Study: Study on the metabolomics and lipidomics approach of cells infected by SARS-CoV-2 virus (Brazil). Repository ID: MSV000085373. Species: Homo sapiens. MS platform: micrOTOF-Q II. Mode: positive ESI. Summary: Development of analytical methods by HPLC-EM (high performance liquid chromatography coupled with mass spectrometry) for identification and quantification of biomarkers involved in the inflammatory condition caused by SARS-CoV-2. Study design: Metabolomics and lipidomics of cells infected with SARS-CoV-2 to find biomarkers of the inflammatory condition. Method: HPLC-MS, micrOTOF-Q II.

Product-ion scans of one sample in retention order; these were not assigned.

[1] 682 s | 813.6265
    98.9914 / 176
    104.1029 / 136
    133.0903 / 120
    166.0106 / 93
    184.0732 / 264
    279.2636 / 91
    353.9937 / 69
    365.3201 / 56
    375.2455 / 48
    408.2551 / 69
    487.8449 / 43
    524.3652 / 51
    569.4761 / 56
    572.3113 / 72
    618.4064 / 91
    644.4224 / 56
    676.4335 / 43
    728.5720 / 69
    755.5912 / 48
    756.3575 / 91
    758.3069 / 96
    758.5705 / 1000
    758.7372 / 211
    759.5752 / 176
    760.2405 / 61
    760.6390 / 85
    761.5358 / 64
    771.5423 / 56
    780.5448 / 85
    798.6028 / 77
    810.8270 / 61
    811.2806 / 59
    813.6332 / 686

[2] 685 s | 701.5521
    98.9981 / 51
    104.1051 / 46
    110.0986 / 56
    124.9970 / 292
    127.0014 / 69
    133.0847 / 46
    184.0762 / 197
    185.0757 / 62
    309.2099 / 39
    313.2904 / 46
    334.2094 / 62
    345.1912 / 95
    364.2619 / 48
    371.0925 / 68
    406.8424 / 84
    503.3240 / 120
    517.3807 / 38
    557.4029 / 52
    558.4015 / 39
    559.3168 / 38
    561.4682 / 62
    562.5391 / 59
    564.6400 / 53
    605.3912 / 48
    634.9800 / 39
    641.3992 / 42
    642.3725 / 59
    659.2182 / 59
    667.1259 / 53
    683.5743 / 58
    684.3467 / 43
    684.5206 / 68
    685.5482 / 53
    697.7497 / 45
    699.4617 / 173
    701.5480 / 1000

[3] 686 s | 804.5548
    97.0621 / 142
    98.9792 / 480
    104.0998 / 625
    109.0974 / 309
    117.0623 / 200
    121.1022 / 156
    123.1118 / 135
    125.0007 / 538
    146.9786 / 175
    184.0714 / 520
    361.2588 / 98
    423.3231 / 116
    431.2299 / 146
    465.2073 / 120
    466.9639 / 102
    504.3623 / 131
    524.9257 / 160
    530.2362 / 109
    601.4761 / 175
    603.5099 / 109
    621.4683 / 360
    626.6153 / 120
    650.4139 / 418
    651.4447 / 244
    652.4307 / 156
    665.4837 / 105
    691.4718 / 222
    744.1478 / 146
    745.4388 / 204
    745.5660 / 113
    747.4611 / 178
    748.5159 / 215
    749.4987 / 218
    786.5593 / 160
    788.5258 / 124
    804.5598 / 1000

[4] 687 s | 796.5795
    104.1085 / 110
    109.1183 / 28
    124.9969 / 95
    162.9665 / 23
    184.0748 / 152
    233.1684 / 19
    328.2835 / 21
    445.2342 / 22
    475.3324 / 17
    479.8817 / 18
    482.3506 / 23
    526.0616 / 29
    528.5673 / 16
    529.4160 / 16
    541.1337 / 19
    565.3410 / 17
    576.5132 / 17
    612.3727 / 22
    613.5397 / 26
    616.5269 / 24
    632.3906 / 20
    646.2823 / 20
    703.4528 / 19
    714.1396 / 22
    737.4311 / 98
    738.4612 / 110
    739.1851 / 19
    739.4556 / 55
    740.5169 / 22
    740.6406 / 21
    780.4969 / 18
    781.6199 / 28
    783.1382 / 28
    783.5532 / 18
    792.4488 / 20
    796.5885 / 1000

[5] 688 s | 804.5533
    98.9812 / 72
    104.1035 / 148
    119.0822 / 91
    123.1178 / 65
    124.9996 / 180
    131.1097 / 56
    146.9859 / 119
    184.0828 / 113
    268.3382 / 120
    281.1393 / 59
    322.1780 / 66
    369.3169 / 56
    378.9570 / 77
    387.3075 / 77
    397.3371 / 65
    410.1920 / 59
    465.2367 / 65
    467.2313 / 52
    485.2708 / 54
    603.5143 / 75
    608.1523 / 63
    623.4976 / 167
    625.6154 / 52
    650.4294 / 340
    668.9572 / 52
    674.4219 / 65
    691.4809 / 68
    745.8203 / 65
    746.4592 / 72
    747.5054 / 164
    748.4707 / 66
    749.5192 / 106
    758.6129 / 61
    761.5890 / 65
    788.5242 / 180
    804.5581 / 1000

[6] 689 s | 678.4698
    109.0810 / 20
    125.0032 / 104
    143.0315 / 35
    146.1010 / 25
    184.0790 / 44
    258.1694 / 31
    278.2878 / 27
    292.2313 / 30
    395.3102 / 25
    397.2613 / 24
    470.3163 / 23
    471.3168 / 22
    507.3522 / 25
    508.4737 / 30
    586.4048 / 22
    591.5765 / 29
    613.3577 / 22
    645.3979 / 21
    659.4448 / 55
    659.8777 / 21
    661.4421 / 42
    662.4407 / 46
    664.4306 / 27
    675.4456 / 23
    676.4439 / 489
    678.4709 / 1000

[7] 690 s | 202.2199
    98.1022 / 49
    100.1047 / 753
    101.1102 / 59
    142.1602 / 1000
    143.1611 / 152

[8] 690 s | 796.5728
    98.9783 / 52
    104.1035 / 133
    125.0066 / 49
    125.1317 / 16
    184.0697 / 76
    211.1422 / 24
    284.7701 / 18
    298.2661 / 19
    321.1130 / 19
    331.2010 / 17
    349.2635 / 15
    396.1920 / 27
    429.8062 / 17
    436.2952 / 20
    469.1125 / 32
    476.9786 / 17
    500.4394 / 16
    521.3864 / 20
    552.3970 / 26
    596.5582 / 15
    599.7350 / 23
    612.4245 / 26
    613.9882 / 14
    656.5566 / 32
    657.5981 / 16
    737.4559 / 47
    738.4594 / 70
    739.4589 / 35
    780.5405 / 33
    781.5502 / 49
    787.6010 / 23
    793.2776 / 16
    793.7068 / 15
    796.5739 / 1000

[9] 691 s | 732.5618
    98.9811 / 18
    124.9975 / 132
    184.0710 / 106
    277.2224 / 9
    278.2113 / 7
    281.2354 / 9
    342.7423 / 12
    376.1046 / 10
    417.2476 / 15
    450.2911 / 7
    461.3786 / 9
    500.3225 / 13
    504.2904 / 12
    522.3451 / 7
    539.3327 / 8
    648.8599 / 9
    667.4000 / 8
    672.2839 / 9
    690.4395 / 7
    694.0943 / 7
    700.3943 / 7
    706.4201 / 15
    713.5394 / 9
    714.4803 / 16
    715.4799 / 22
    716.4764 / 21
    717.4927 / 17
    718.4976 / 8
    728.3865 / 11
    728.5566 / 10
    729.5126 / 31
    730.0608 / 9
    730.5271 / 69
    732.5566 / 1000

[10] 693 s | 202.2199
    100.1083 / 688
    101.1209 / 51
    102.0844 / 40
    128.1450 / 78
    142.1602 / 1000
    143.1611 / 139

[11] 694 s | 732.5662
    98.9833 / 14
    104.1063 / 68
    124.9988 / 149
    125.9978 / 11
    184.0791 / 98
    185.0742 / 26
    311.2397 / 13
    336.3388 / 14
    338.2794 / 14
    340.2944 / 13
    426.3162 / 16
    477.3752 / 13
    537.4660 / 12
    547.3399 / 12
    573.4004 / 14
    582.2086 / 15
    588.5389 / 12
    607.4039 / 11
    608.6530 / 12
    629.3129 / 11
    633.4211 / 18
    634.3939 / 13
    659.4283 / 14
    687.4532 / 11
    713.4585 / 11
    714.1328 / 11
    714.6855 / 11
    715.5341 / 20
    716.4832 / 23
    717.4813 / 33
    717.6524 / 11
    726.5419 / 11
    729.4635 / 22
    729.8235 / 11
    730.5365 / 131
    732.5620 / 1000

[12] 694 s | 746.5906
    91.0427 / 41
    104.1001 / 74
    124.9999 / 70
    184.0910 / 58
    306.2665 / 66
    361.2759 / 101
    364.2495 / 60
    367.2809 / 39
    387.2766 / 52
    508.2376 / 37
    548.3375 / 44
    549.3109 / 39
    603.5321 / 877
    603.6933 / 41
    604.5439 / 403
    605.5390 / 92
    607.5099 / 38
    609.4966 / 41
    682.4536 / 36
    743.5554 / 60
    744.5668 / 310
    746.5986 / 1000

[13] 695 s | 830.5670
    95.0918 / 465
    117.0691 / 323
    118.0731 / 576
    124.0425 / 273
    124.9990 / 404
    146.9815 / 778
    281.0503 / 505
    284.9975 / 535
    285.1047 / 434
    287.0357 / 354
    299.0607 / 748
    300.0573 / 384
    344.9634 / 455
    355.0646 / 768
    359.0277 / 525
    409.0790 / 323
    415.0305 / 434
    447.2951 / 364
    455.2024 / 384
    461.3482 / 313
    548.2961 / 364
    577.0989 / 283
    595.3528 / 374
    614.7239 / 444
    676.5114 / 333
    677.5165 / 273
    719.9422 / 333
    758.5161 / 293
    760.6172 / 273
    761.6539 / 424
    771.5050 / 293
    771.6329 / 333
    772.4616 / 677
    773.5025 / 565
    776.4693 / 273
    830.5700 / 1000

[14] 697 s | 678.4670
    98.9720 / 56
    104.1043 / 30
    124.9962 / 104
    184.0890 / 47
    268.2904 / 19
    299.7414 / 25
    335.2954 / 25
    359.2797 / 33
    369.3346 / 30
    392.3070 / 21
    412.2251 / 18
    503.5610 / 27
    506.4738 / 24
    515.7341 / 16
    526.3184 / 26
    535.4446 / 19
    536.4693 / 17
    539.3480 / 20
    546.3125 / 14
    572.3220 / 32
    581.3543 / 15
    582.3274 / 21
    600.4822 / 17
    618.4232 / 16
    624.3724 / 21
    640.5005 / 16
    657.4472 / 19
    658.4087 / 29
    659.4494 / 21
    660.4089 / 16
    661.4304 / 117
    662.4217 / 40
    674.0237 / 17
    675.4677 / 54
    676.4549 / 359
    678.4672 / 1000

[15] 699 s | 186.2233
    117.0624 / 119
    126.1040 / 57
    130.0863 / 54
    130.1584 / 1000
    186.2212 / 57

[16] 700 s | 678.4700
    90.9741 / 25
    98.9781 / 42
    104.1035 / 32
    107.0909 / 35
    125.0043 / 146
    267.9987 / 33
    279.0888 / 32
    284.7076 / 35
    317.2431 / 28
    351.2178 / 25
    395.3217 / 27
    420.0758 / 25
    427.2985 / 32
    435.4468 / 24
    453.3051 / 27
    493.3791 / 30
    525.4442 / 26
    528.3715 / 26
    556.3716 / 23
    574.3325 / 29
    592.4330 / 31
    593.3960 / 29
    604.4636 / 23
    618.4761 / 28
    645.4440 / 25
    646.4491 / 27
    646.7212 / 23
    658.3810 / 25
    659.4163 / 70
    660.4031 / 62
    661.4448 / 178
    661.6483 / 28
    662.4080 / 58
    675.4114 / 29
    676.4552 / 390
    678.4647 / 1000

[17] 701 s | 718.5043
    97.0640 / 23
    104.1030 / 20
    105.0722 / 31
    125.0017 / 150
    184.0658 / 122
    210.1984 / 23
    285.2812 / 23
    322.7352 / 33
    349.2780 / 26
    373.1998 / 20
    383.3438 / 20
    436.2293 / 21
    503.3353 / 28
    524.3507 / 23
    538.5901 / 20
    543.4241 / 28
    575.4946 / 61
    576.5054 / 32
    577.5148 / 23
    578.5304 / 24
    591.4030 / 33
    619.3578 / 20
    622.3772 / 21
    655.3989 / 64
    657.3474 / 29
    672.4065 / 22
    674.4924 / 23
    676.4509 / 28
    699.4431 / 51
    700.4604 / 21
    700.5859 / 21
    701.4457 / 66
    702.4988 / 52
    715.4556 / 58
    716.4814 / 494
    718.5034 / 1000

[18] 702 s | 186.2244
    100.1105 / 108
    128.0502 / 46
    128.1407 / 206
    130.1569 / 1000
    130.9386 / 57
    186.2223 / 293

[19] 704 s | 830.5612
    108.1149 / 206
    147.0156 / 239
    281.0486 / 783
    283.0466 / 256
    287.0627 / 228
    295.1100 / 400
    299.0737 / 322
    299.1557 / 167
    300.0550 / 156
    303.0180 / 317
    343.2766 / 150
    344.9633 / 194
    355.0628 / 689
    356.1135 / 317
    357.0858 / 250
    374.0728 / 183
    415.0529 / 167
    418.2559 / 150
    429.0872 / 206
    430.0732 / 378
    490.4346 / 322
    491.4575 / 239
    503.1346 / 200
    504.1299 / 167
    578.5679 / 161
    594.7905 / 178
    595.3576 / 172
    603.5315 / 167
    619.3752 / 200
    636.4210 / 361
    675.4465 / 278
    716.4687 / 228
    758.6287 / 194
    771.5176 / 200
    775.4938 / 194
    830.5535 / 1000

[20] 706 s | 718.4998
    95.0761 / 39
    104.1027 / 48
    105.1036 / 29
    124.9982 / 193
    184.0742 / 127
    282.2571 / 37
    284.7350 / 33
    285.0989 / 34
    309.1689 / 35
    352.0903 / 61
    354.2485 / 35
    394.2536 / 26
    428.3266 / 30
    429.3310 / 32
    458.3235 / 35
    503.3156 / 77
    575.5002 / 42
    577.4983 / 48
    618.4061 / 29
    619.3361 / 25
    622.4960 / 30
    623.4650 / 28
    630.3314 / 33
    633.4197 / 29
    635.4832 / 30
    673.4493 / 38
    699.4669 / 36
    700.4598 / 44
    700.6739 / 31
    701.4632 / 102
    702.4612 / 26
    703.4962 / 33
    704.4805 / 36
    715.5209 / 45
    716.4897 / 506
    718.4956 / 1000

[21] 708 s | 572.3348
    86.0913 / 93
    98.9801 / 249
    124.9971 / 778
    184.0692 / 281
    279.2429 / 61
    286.0988 / 105
    310.1853 / 37
    312.2038 / 105
    332.2545 / 56
    371.2273 / 642
    373.2389 / 78
    386.3706 / 39
    441.2834 / 122
    480.2945 / 85
    507.2583 / 61
    509.4189 / 51
    519.7800 / 76
    534.9723 / 49
    537.3843 / 85
    538.7596 / 34
    545.3450 / 37
    552.4653 / 51
    553.4894 / 93
    554.4210 / 90
    557.3527 / 61
    558.3976 / 61
    569.1495 / 61
    570.4860 / 76
    572.3342 / 1000

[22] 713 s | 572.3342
    105.0658 / 171
    109.1006 / 150
    125.0010 / 257
    131.1562 / 144
    270.9216 / 80
    271.2394 / 257
    281.2152 / 118
    300.1469 / 235
    315.0882 / 64
    327.1919 / 144
    338.8570 / 75
    367.2098 / 128
    371.2154 / 1000
    371.7434 / 48
    371.9885 / 102
    372.2301 / 556
    387.3345 / 112
    409.2721 / 160
    410.7463 / 48
    411.3370 / 128
    415.2439 / 160
    418.3641 / 166
    424.8549 / 102
    425.1965 / 166
    425.3076 / 390
    426.4152 / 160
    432.3993 / 53
    465.7431 / 102
    497.5022 / 118
    532.2880 / 192
    546.6564 / 64
    553.4393 / 337
    555.4501 / 144
    569.9070 / 53
    570.4520 / 529
    570.6874 / 187

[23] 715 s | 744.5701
    100.0988 / 34
    102.0858 / 33
    111.1113 / 37
    184.0711 / 40
    264.2694 / 32
    286.6906 / 30
    296.2229 / 30
    314.3052 / 46
    315.2731 / 42
    357.3347 / 40
    357.7655 / 45
    420.2985 / 29
    426.8021 / 29
    536.8646 / 27
    547.3387 / 33
    555.3475 / 52
    595.4991 / 30
    601.5318 / 32
    603.5328 / 338
    604.5461 / 157
    607.1735 / 38
    607.5533 / 29
    618.3907 / 30
    639.4801 / 41
    645.3948 / 39
    651.4655 / 53
    683.4374 / 34
    726.5449 / 94
    727.5488 / 321
    728.5436 / 101
    728.7926 / 29
    729.5369 / 80
    730.5027 / 43
    741.4823 / 86
    742.5353 / 164
    744.5748 / 1000

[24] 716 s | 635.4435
    86.0868 / 475
    115.0741 / 707
    119.0859 / 573
    283.1140 / 573
    291.2139 / 512
    299.7279 / 585
    301.3293 / 463
    312.1317 / 780
    319.2055 / 683
    336.2391 / 427
    371.1077 / 463
    410.2029 / 475
    412.2856 / 439
    435.2794 / 463
    450.2039 / 500
    465.3498 / 707
    468.3497 / 512
    470.3203 / 671
    474.5671 / 439
    477.1861 / 524
    484.3528 / 475
    493.3351 / 1000
    494.3549 / 500
    528.4121 / 671
    530.3780 / 597
    531.3057 / 500
    569.3868 / 439
    583.2188 / 439
    599.4720 / 561
    617.4030 / 938
    618.4146 / 658
    619.4549 / 475
    627.4557 / 463
    632.3234 / 500
    633.4434 / 622
    633.6431 / 549

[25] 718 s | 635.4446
    98.9746 / 412
    104.0977 / 500
    147.0696 / 471
    186.0726 / 392
    271.1426 / 539
    279.1878 / 392
    280.1915 / 392
    299.1440 / 1000
    301.0924 / 539
    313.7146 / 432
    315.1304 / 383
    319.2145 / 569
    348.2049 / 383
    380.2929 / 422
    389.3303 / 412
    401.1728 / 383
    415.1683 / 471
    420.2083 / 471
    450.2200 / 412
    453.3077 / 471
    464.1597 / 402
    470.3368 / 490
    499.1790 / 687
    528.3721 / 383
    529.3832 / 412
    530.3646 / 706
    583.2582 / 637
    585.2253 / 637
    586.4842 / 589
    592.2199 / 402
    600.2515 / 922
    614.3643 / 402
    617.5110 / 500
    619.4977 / 490
    622.2042 / 980
    633.4315 / 667

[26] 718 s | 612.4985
    122.1332 / 98
    279.2182 / 166
    281.0456 / 236
    295.2228 / 123
    299.0697 / 311
    305.2891 / 118
    313.3085 / 162
    327.1807 / 107
    346.2750 / 103
    355.0706 / 1000
    356.0755 / 282
    357.0659 / 273
    357.2417 / 105
    357.3253 / 164
    359.0754 / 123
    369.2053 / 101
    371.2300 / 228
    373.1089 / 160
    415.2463 / 858
    416.0382 / 155
    416.2559 / 245
    419.0070 / 96
    421.0396 / 101
    448.3714 / 105
    465.3792 / 107
    476.4270 / 98
    557.4414 / 123
    559.4627 / 291
    582.2277 / 136
    595.4951 / 956
    595.6705 / 109
    597.4703 / 197
    609.5114 / 116
    610.1824 / 123
    610.3734 / 105
    612.5022 / 569

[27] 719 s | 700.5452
    88.0434 / 217
    125.0012 / 463
    184.0826 / 170
    255.1210 / 182
    283.1149 / 178
    284.7096 / 265
    290.7101 / 202
    291.2249 / 273
    299.7316 / 194
    301.1194 / 296
    313.3069 / 308
    336.1515 / 174
    346.2664 / 178
    349.2797 / 178
    355.0701 / 241
    360.0421 / 225
    371.1028 / 210
    372.0961 / 206
    414.1339 / 174
    435.2784 / 407
    446.1024 / 273
    452.3478 / 210
    459.2765 / 423
    468.3087 / 249
    471.3369 / 166
    503.3052 / 723
    507.4399 / 206
    554.9831 / 202
    587.4240 / 281
    641.3719 / 194
    644.4557 / 170
    683.5365 / 1000
    684.5206 / 423
    685.5081 / 545
    686.5341 / 221
    687.4398 / 257

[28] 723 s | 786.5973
    118.9738 / 99
    786.5967 / 1000

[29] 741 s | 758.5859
    104.0997 / 249
    105.1035 / 126
    118.0010 / 54
    124.9950 / 1000
    184.0779 / 562
    196.8798 / 64
    299.1382 / 77
    332.0348 / 74
    429.0874 / 108
    431.1163 / 128
    496.3441 / 49
    501.3817 / 56
    567.0068 / 67
    575.5121 / 51
    581.3303 / 79
    616.7101 / 62
    620.9663 / 69
    731.6169 / 46
    739.5070 / 79
    740.5033 / 79
    741.5215 / 59
    744.2056 / 133
    753.6393 / 59
    754.4395 / 115
    754.9921 / 56
    755.5356 / 64
    756.6748 / 49

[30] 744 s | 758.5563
    98.9831 / 351
    104.1015 / 468
    105.1062 / 215
    124.9938 / 1000
    184.0733 / 527
    359.0346 / 219
    521.4112 / 93
    571.4227 / 112
    721.4749 / 142
    745.2498 / 102
    749.1733 / 78
    752.7384 / 73
    754.4158 / 117
    754.8842 / 83
    755.7936 / 88
    756.8903 / 112

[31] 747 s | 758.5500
    98.9795 / 172
    104.1054 / 455
    124.9963 / 306
    146.9753 / 306
    184.0755 / 1000
    281.0762 / 246
    293.2225 / 134
    371.2976 / 142
    453.1578 / 104
    503.3356 / 119
    651.5815 / 246
    652.5756 / 224
    661.4344 / 254
    674.0143 / 142
    694.2819 / 321
    696.7471 / 276
    754.2327 / 112
    754.4874 / 149
    755.7512 / 127
    756.0527 / 127
    756.4827 / 276

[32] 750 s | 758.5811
    95.0760 / 6
    98.9791 / 5
    104.1029 / 17
    124.9936 / 42
    184.0767 / 73
    192.8514 / 6
    316.1410 / 5
    454.0576 / 6
    545.1204 / 7
    750.9801 / 13
    753.7769 / 17
    754.5170 / 9
    755.1337 / 7
    755.5027 / 14
    758.5717 / 1000

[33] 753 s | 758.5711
    98.9782 / 15
    104.1045 / 16
    277.1332 / 9
    369.7899 / 7
    398.9833 / 11
    404.7202 / 11
    420.2999 / 11
    421.0143 / 9
    456.3309 / 8
    493.7036 / 11
    504.1282 / 17
    506.5970 / 8
    737.4772 / 5
    754.9622 / 5
    755.1612 / 11
    755.5630 / 8
    755.7267 / 5
    756.6997 / 6
    758.5695 / 1000

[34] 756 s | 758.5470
    98.9775 / 258
    104.1119 / 272
    124.9991 / 1000
    126.0032 / 298
    184.0722 / 854
    415.0339 / 185
    430.0923 / 152
    503.2949 / 146
    513.1235 / 179
    669.7380 / 192
    720.7690 / 298
    733.5391 / 192
    754.1586 / 311
    754.5057 / 185
    755.3145 / 146
    755.5195 / 126
    756.5549 / 245
    756.8588 / 258

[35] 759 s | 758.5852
    98.9809 / 138
    124.9917 / 1000
    184.0767 / 773
    301.0573 / 138
    338.2331 / 57
    359.1099 / 152
    496.4172 / 131
    504.0737 / 106
    506.1082 / 89
    520.3165 / 121
    527.2192 / 67
    558.2718 / 145
    563.2276 / 124
    570.0269 / 149
    589.3775 / 106
    666.9460 / 206
    692.0309 / 103
    694.0355 / 128
    708.5225 / 149
    755.0065 / 74
    755.1974 / 60
    755.4177 / 92
    755.7390 / 71
    756.5088 / 223

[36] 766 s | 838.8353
    158.9631 / 143
    294.9378 / 82
    362.9301 / 60
    367.2886 / 42
    430.9132 / 1000
    431.0446 / 89
    431.9187 / 340
    432.0893 / 45
    432.9209 / 43
    692.6981 / 43
    702.8884 / 47

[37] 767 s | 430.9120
    158.9644 / 1000
    162.1120 / 117
    294.9438 / 734
    295.3085 / 68
    295.9244 / 241
    296.1632 / 62
    317.1409 / 148
    429.3051 / 259

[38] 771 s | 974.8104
    158.9603 / 105
    430.9160 / 1000
    431.9215 / 218
    432.9118 / 99
    702.8539 / 93

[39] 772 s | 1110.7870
    158.9669 / 126
    294.9382 / 83
    430.9144 / 1000
    431.9141 / 51
    566.8838 / 297
    702.8591 / 224
    703.8583 / 55
    838.8367 / 417
    839.8333 / 70
    974.8050 / 63

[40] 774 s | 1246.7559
    158.9665 / 74
    294.9322 / 113
    430.9138 / 1000
    431.9153 / 98
    566.8927 / 66
    702.8599 / 360
    703.8635 / 56
    838.8372 / 185
    974.8096 / 429
    975.8001 / 121
    1110.7926 / 55
